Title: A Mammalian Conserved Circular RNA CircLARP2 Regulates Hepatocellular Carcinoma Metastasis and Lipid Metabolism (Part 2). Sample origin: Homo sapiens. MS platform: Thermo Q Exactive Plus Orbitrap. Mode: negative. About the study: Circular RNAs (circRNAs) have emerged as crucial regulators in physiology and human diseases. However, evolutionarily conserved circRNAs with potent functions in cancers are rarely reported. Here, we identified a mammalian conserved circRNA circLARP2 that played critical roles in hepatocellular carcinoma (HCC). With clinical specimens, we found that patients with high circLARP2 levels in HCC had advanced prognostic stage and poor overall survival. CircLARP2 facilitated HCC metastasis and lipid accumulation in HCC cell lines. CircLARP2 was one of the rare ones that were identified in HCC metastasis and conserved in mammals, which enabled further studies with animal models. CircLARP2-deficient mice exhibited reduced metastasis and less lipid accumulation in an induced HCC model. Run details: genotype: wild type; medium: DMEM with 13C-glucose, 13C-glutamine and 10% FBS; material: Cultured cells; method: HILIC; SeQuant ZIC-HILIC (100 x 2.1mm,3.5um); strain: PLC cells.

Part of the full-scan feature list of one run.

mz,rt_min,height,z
191.011,0.60,1.8e5,-
333.952,0.60,1.8e5,-
193.018,0.60,1.8e5,-
221.053,0.60,1.8e5,-
275.017,0.60,1.6e5,-
132.049,0.61,9.5e5,-
128.035,0.61,9.5e5,-
452.079,0.61,6.4e5,-
170.833,0.61,6.2e5,-
227.055,0.61,5.3e5,-
130.042,0.61,5.2e5,-
257.055,0.61,4.6e5,-
108.902,0.61,4.4e5,-
252.067,0.61,4.1e5,-
266.023,0.61,3.4e5,-
110.899,0.61,3.3e5,-
295.082,0.61,3.3e5,-
474.061,0.61,3.1e5,-
152.059,0.61,1.9e5,-
132.030,0.61,1.1e6,-
170.024,0.61,7.1e5,-
217.058,0.61,5.1e5,-
251.063,0.61,5.0e5,-
245.043,0.61,4.7e5,-
104.063,0.61,4.4e5,-
248.053,0.61,4.1e5,-
242.080,0.61,3.8e5,-
217.048,0.61,2.7e5,-
184.038,0.61,2.6e5,-
725.077,0.61,2.6e5,-
195.051,0.61,2.3e5,-
114.019,0.61,1.9e5,-
256.059,0.62,1.1e6,1
185.022,0.62,6.3e5,-
262.079,0.62,6.2e5,-
239.016,0.62,2.1e5,-
427.087,0.62,2.0e5,-
347.075,0.62,2.0e5,-
201.071,0.62,1.9e5,-
188.032,0.62,8.3e5,-
266.083,0.62,5.9e5,-
377.085,0.62,5.9e5,-
428.090,0.62,4.9e5,-
139.043,0.62,4.9e5,-
429.094,0.62,3.9e5,-
139.984,0.62,3.3e5,-
730.094,0.62,2.4e5,-
425.081,0.62,2.1e5,-
178.859,0.62,2.0e5,-
174.861,0.62,1.8e5,-
187.861,0.63,1.0e6,-
172.842,0.63,9.7e5,-
273.038,0.63,6.0e5,-
308.098,0.63,5.5e5,-
119.947,0.63,4.3e5,-
236.040,0.63,4.2e5,-
708.112,0.63,2.6e5,-
160.061,0.63,2.3e5,-
121.944,0.63,2.3e5,-
189.858,0.63,6.7e5,-
146.966,0.63,5.2e5,-
168.066,0.63,4.6e5,-
239.066,0.63,4.2e5,-
141.868,0.63,4.0e5,-
261.048,0.63,2.8e5,-
258.038,0.63,2.3e5,-
143.865,0.63,2.1e5,-
548.081,0.63,2.0e5,-
241.063,0.63,1.7e5,-
173.082,0.63,1.7e5,-
334.102,0.63,3.4e5,-
357.099,0.63,2.6e5,-
545.071,0.63,2.4e5,-
308.077,0.64,1.1e6,-
325.074,0.64,5.4e5,-
550.087,0.64,5.4e5,1
283.043,0.64,5.4e5,-
314.085,0.64,5.0e5,-
324.081,0.64,4.7e5,1
179.077,0.64,4.4e5,-
177.070,0.64,4.2e5,-
330.071,0.64,3.9e5,-
383.098,0.64,2.8e5,-
175.063,0.64,2.7e5,-
586.064,0.64,2.2e5,-
320.067,0.64,2.2e5,-
202.047,0.64,2.2e5,-
199.037,0.64,2.0e5,-
432.092,0.64,2.0e5,-
216.018,0.64,2.0e5,-
322.074,0.64,1.7e5,-
176.067,0.64,1.7e5,-
192.089,0.64,1.2e6,1
308.068,0.64,1.1e6,-
226.801,0.64,1.1e6,-
270.083,0.64,9.0e5,-
246.072,0.64,8.9e5,-
268.077,0.64,6.6e5,-
269.080,0.64,6.3e5,-
168.944,0.64,6.1e5,-
